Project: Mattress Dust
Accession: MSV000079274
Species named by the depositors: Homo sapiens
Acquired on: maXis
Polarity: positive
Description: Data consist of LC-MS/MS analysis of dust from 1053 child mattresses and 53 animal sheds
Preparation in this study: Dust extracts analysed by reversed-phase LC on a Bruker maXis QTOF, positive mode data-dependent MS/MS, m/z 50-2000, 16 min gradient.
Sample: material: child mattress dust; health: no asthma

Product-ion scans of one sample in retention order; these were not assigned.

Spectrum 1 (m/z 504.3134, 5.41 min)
# STRONG
215.1271
# WEAK
216.1284, 504.3134, 166.0891, 125.0941

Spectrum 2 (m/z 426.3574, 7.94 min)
# STRONG
307.2627, 308.2652
# WEAK
426.3573, 309.2666, 95.0848, 107.0859, 133.1027, 147.1173

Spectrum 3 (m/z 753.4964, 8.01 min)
# STRONG
753.4953
# WEAK
421.3381

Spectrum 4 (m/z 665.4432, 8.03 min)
# STRONG
665.4448
# WEAK
357.1462

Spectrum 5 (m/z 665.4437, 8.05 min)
# STRONG
665.4442
# WEAK
357.1461

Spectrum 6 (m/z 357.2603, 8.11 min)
# STRONG
357.2608
# WEAK
269.2456, 270.2500, 355.1523, 296.2925, 142.9387

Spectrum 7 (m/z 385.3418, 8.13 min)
# STRONG
161.0922, 127.0391, 144.0650
# WEAK
132.1028, 283.2640, 128.0418, 296.2926, 273.2171, 162.0955, 114.0901, 145.0687

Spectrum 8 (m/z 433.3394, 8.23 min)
# STRONG
433.3397
# WEAK
321.2141, 405.1598, 367.1441, 269.1808, 369.1374, 287.1907, 387.1544, 225.1547, 423.1699, 351.1256

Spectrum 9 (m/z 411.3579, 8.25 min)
# STRONG
153.0549, 170.0812, 152.0696
# WEAK
125.0604, 124.0763, 171.0843, 154.0573, 187.1056, 282.2082, 169.0965, 132.1015, 309.2748, 142.0852, 281.2200

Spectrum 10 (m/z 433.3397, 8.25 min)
# STRONG
433.3404
# WEAK
321.2137, 405.1599, 369.1415, 387.1508, 351.1263, 423.1698, 288.1923

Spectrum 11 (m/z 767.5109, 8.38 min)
# STRONG
767.5108
# WEAK
372.3467, 399.1807, 283.2615, 297.2427, 667.4150, 331.1722

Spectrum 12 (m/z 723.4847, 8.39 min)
# STRONG
723.4853
# WEAK
399.1786, 421.2304

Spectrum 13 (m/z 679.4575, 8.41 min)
# STRONG
679.4579

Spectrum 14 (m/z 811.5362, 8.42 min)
# STRONG
811.5386
# WEAK
808.4517, 809.4565, 399.1849

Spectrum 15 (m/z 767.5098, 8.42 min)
# STRONG
767.5119
# WEAK
283.2643, 399.1790, 372.3477

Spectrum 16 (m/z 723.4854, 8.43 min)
# STRONG
723.4859
# WEAK
399.1758

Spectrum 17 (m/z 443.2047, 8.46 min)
# STRONG
443.2051
# WEAK
142.9376, 363.2485, 283.2620

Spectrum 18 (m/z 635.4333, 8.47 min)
# STRONG
635.4332
# WEAK
443.2067

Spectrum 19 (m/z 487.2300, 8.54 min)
# STRONG
487.2313
# WEAK
419.1755, 365.1420, 383.1552, 142.9366, 437.1852, 401.1652, 384.1556, 420.1803, 367.2772, 402.1661, 485.2912, 407.2705, 368.2816

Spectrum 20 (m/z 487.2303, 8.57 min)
# STRONG
487.2297
# WEAK
419.1758, 401.1652, 437.1876, 383.1562, 142.9377, 365.1432, 367.2787, 420.1799, 485.2902, 421.1738, 402.1660, 438.1923, 442.1955

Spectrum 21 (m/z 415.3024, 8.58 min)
# STRONG
415.3020, 283.2619
# WEAK
284.2657, 297.2761

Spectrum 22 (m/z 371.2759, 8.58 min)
# STRONG
371.2760
# WEAK
324.3236, 283.2621, 325.3284, 369.3831, 326.3345, 284.2640

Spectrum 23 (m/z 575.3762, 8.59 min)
# STRONG
575.3752
# WEAK
573.8489

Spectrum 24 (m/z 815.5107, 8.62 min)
# STRONG
815.5105
# WEAK
487.2299

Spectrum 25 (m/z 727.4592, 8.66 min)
# STRONG
727.4608

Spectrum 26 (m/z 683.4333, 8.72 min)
# STRONG
683.4345
# WEAK
371.1646

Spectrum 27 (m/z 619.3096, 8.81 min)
# STRONG
619.3093
# WEAK
499.3607, 500.3641, 539.3510, 133.0849, 142.9377

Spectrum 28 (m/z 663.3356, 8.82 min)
# STRONG
663.3357
# WEAK
543.3842, 544.3919, 563.4056, 133.0864, 583.3815, 371.1575

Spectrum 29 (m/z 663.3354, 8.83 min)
# STRONG
663.3350
# WEAK
543.3854, 544.3865, 133.0833, 371.1617, 561.3960

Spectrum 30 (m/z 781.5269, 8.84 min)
# STRONG
781.5267
# WEAK
430.3896, 184.0726, 311.2918

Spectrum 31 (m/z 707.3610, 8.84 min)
# STRONG
707.3606
# WEAK
587.4095, 607.4298, 605.4218, 606.4177, 184.0712, 588.4119

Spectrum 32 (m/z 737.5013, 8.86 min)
# STRONG
737.5015

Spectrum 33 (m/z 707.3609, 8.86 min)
# STRONG
707.3615
# WEAK
587.4133, 607.4274, 606.4235, 605.4216, 184.0741, 177.1111, 608.4274, 627.3994

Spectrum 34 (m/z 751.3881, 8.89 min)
# STRONG
751.3882
# WEAK
400.3729, 650.4544, 651.4525, 177.1101, 311.2950, 631.4426, 649.4377

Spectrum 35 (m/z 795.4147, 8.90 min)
# STRONG
795.4147
# WEAK
695.4857, 694.4793, 133.0864, 693.4781

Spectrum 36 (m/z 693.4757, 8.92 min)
# STRONG
693.4743
# WEAK
371.1584

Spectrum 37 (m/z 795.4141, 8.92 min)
# STRONG
795.4143, 795.5416

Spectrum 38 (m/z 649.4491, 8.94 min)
# STRONG
649.4499
# WEAK
647.4109

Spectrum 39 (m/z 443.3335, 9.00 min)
# STRONG
443.3335
# WEAK
325.3090

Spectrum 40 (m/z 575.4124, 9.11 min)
# STRONG
575.4130
# WEAK
283.2596

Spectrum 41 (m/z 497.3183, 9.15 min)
# STRONG
497.3159
# WEAK
166.0499, 267.1661, 144.0764

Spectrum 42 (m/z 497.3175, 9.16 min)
# STRONG
497.3185
# WEAK
133.0863, 177.1100

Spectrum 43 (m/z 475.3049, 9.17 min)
# STRONG
475.3057, 473.3437
# WEAK
133.0831, 177.1106, 472.3052, 144.0737, 311.2937

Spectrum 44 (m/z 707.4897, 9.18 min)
# STRONG
707.4898
# WEAK
184.0717, 385.1760

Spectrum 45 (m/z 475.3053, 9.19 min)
# STRONG
475.3054
# WEAK
473.3438, 399.3061, 166.0876, 472.8013, 397.1725

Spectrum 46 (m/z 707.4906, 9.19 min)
# STRONG
707.4898
# WEAK
184.0724, 385.1735

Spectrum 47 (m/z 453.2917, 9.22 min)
# STRONG
453.2915
# WEAK
133.0860, 177.1107

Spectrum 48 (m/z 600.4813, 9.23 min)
# STRONG
311.2935, 215.1270, 600.4809
# WEAK
312.2965, 216.1301, 217.1290, 313.2973

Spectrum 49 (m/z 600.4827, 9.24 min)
# STRONG
311.2940, 215.1274
# WEAK
600.4816, 312.2971, 216.1301, 313.3013

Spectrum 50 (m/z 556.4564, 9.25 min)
# STRONG
311.2932, 201.1120, 556.4556
# WEAK
312.2977, 202.1125, 111.0772, 284.2652

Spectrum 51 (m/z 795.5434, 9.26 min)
# STRONG
795.5430
# WEAK
795.3832

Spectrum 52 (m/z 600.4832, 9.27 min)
# STRONG
311.2934, 215.1271
# WEAK
600.4835, 312.2976, 216.1305, 313.3022

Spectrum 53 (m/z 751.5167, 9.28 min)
# STRONG
751.5165

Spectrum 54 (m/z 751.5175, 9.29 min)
# STRONG
751.5182
# WEAK
385.1835

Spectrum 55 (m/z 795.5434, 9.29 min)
# STRONG
795.5439

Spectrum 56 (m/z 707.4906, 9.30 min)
# STRONG
707.4913
# WEAK
184.0726

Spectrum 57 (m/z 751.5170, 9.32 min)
# STRONG
751.5164

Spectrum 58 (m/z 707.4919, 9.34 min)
# STRONG
707.4908
# WEAK
184.0715

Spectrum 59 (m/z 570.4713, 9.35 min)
# STRONG
311.2942, 215.1278, 570.4725
# WEAK
312.2972, 216.1305, 368.3518, 125.0967, 313.2995, 369.3586

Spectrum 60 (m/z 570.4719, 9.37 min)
# STRONG
311.2942, 215.1276, 570.4721
# WEAK
312.2969, 216.1305, 313.3002, 125.0962

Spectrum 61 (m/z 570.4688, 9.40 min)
# STRONG
311.2936, 215.1271, 570.4716
# WEAK
312.2966, 216.1298, 133.0869, 177.1119, 313.2993, 371.2265, 487.3604, 568.4427, 125.0948

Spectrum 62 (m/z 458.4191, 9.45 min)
# STRONG
339.3241
# WEAK
340.3273, 458.4218, 341.3298, 456.4038

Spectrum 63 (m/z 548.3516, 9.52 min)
# STRONG
548.3522
# WEAK
144.0734, 133.0855

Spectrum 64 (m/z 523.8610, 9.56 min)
# STRONG
144.0746, 333.1910, 133.0844, 385.1742, 177.1097

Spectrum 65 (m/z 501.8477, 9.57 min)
# STRONG
377.2160, 177.1126, 289.1545, 415.1821, 133.0850, 333.1875, 144.0757

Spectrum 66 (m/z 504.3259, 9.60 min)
# STRONG
504.3248
# WEAK
501.3673, 144.0811, 502.3798, 377.2153, 166.0898

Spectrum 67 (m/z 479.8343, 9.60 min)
# STRONG
177.1137, 133.0843, 144.0762, 333.1841, 377.2155, 166.0880

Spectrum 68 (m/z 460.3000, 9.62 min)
# STRONG
460.2980
# WEAK
311.2929, 339.3242, 144.0753, 177.1101, 133.0861

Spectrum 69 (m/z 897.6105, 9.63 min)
# STRONG
897.6118
# WEAK
427.2052

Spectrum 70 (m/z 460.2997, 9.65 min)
# STRONG
460.2997
# WEAK
311.2920, 339.3292, 315.2174, 271.1930

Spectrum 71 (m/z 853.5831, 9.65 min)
# STRONG
853.5846
# WEAK
133.0878

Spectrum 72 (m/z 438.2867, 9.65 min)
# STRONG
438.2869

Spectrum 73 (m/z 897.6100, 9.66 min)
# STRONG
897.6093
# WEAK
427.2126

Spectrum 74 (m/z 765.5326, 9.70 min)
# STRONG
765.5332
# WEAK
427.2117

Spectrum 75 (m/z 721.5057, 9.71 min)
# STRONG
721.5068
# WEAK
283.2614

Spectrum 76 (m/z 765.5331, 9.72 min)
# STRONG
765.5342
# WEAK
177.1126

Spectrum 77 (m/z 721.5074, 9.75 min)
# STRONG
721.5075
# WEAK
720.4369

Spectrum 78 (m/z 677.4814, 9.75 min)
# STRONG
677.4811
# WEAK
177.1128

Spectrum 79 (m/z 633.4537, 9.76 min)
# STRONG
633.4546
# WEAK
631.4282

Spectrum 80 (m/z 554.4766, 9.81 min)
# STRONG
311.2923, 199.1319, 554.4756
# WEAK
312.2963, 200.1348, 313.3006, 552.5610, 184.0746, 109.1010

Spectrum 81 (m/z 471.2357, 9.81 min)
# STRONG
471.2355
# WEAK
142.9383, 391.2788, 339.3249, 340.3271

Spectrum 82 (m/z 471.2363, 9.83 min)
# STRONG
471.2361
# WEAK
142.9389, 391.2776, 339.3241, 367.2881, 347.2514, 340.3252, 351.2880

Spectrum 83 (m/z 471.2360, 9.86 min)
# STRONG
471.2372
# WEAK
142.9383, 339.3239, 391.2781, 469.3504

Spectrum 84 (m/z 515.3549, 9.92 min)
# STRONG
515.3550, 142.9379
# WEAK
395.3144, 457.3482, 144.9322, 396.3087, 435.3067, 326.3029, 397.2711

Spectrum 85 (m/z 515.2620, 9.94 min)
# STRONG
515.2619
# WEAK
142.9384, 326.3023, 435.3050, 395.3115, 133.0862, 436.3050, 239.1514, 177.1132

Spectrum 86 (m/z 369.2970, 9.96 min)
# STRONG
369.2975
# WEAK
311.2895, 106.0866, 142.9387, 352.3925, 354.3343, 353.3955

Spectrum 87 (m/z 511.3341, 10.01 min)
# STRONG
511.3334
# WEAK
333.1851, 177.1114, 481.2513

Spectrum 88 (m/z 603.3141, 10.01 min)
# STRONG
603.3154
# WEAK
483.3665, 601.3929

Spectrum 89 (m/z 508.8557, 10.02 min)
# STRONG
177.1087, 144.0764, 166.0926, 333.1884, 133.0831

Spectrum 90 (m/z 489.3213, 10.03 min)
# STRONG
489.3218
# WEAK
377.2194, 481.2549, 367.3612, 177.1117, 368.3555

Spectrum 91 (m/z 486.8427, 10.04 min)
# STRONG
367.3537, 177.1097, 166.0859, 368.3605, 144.0743, 333.1826
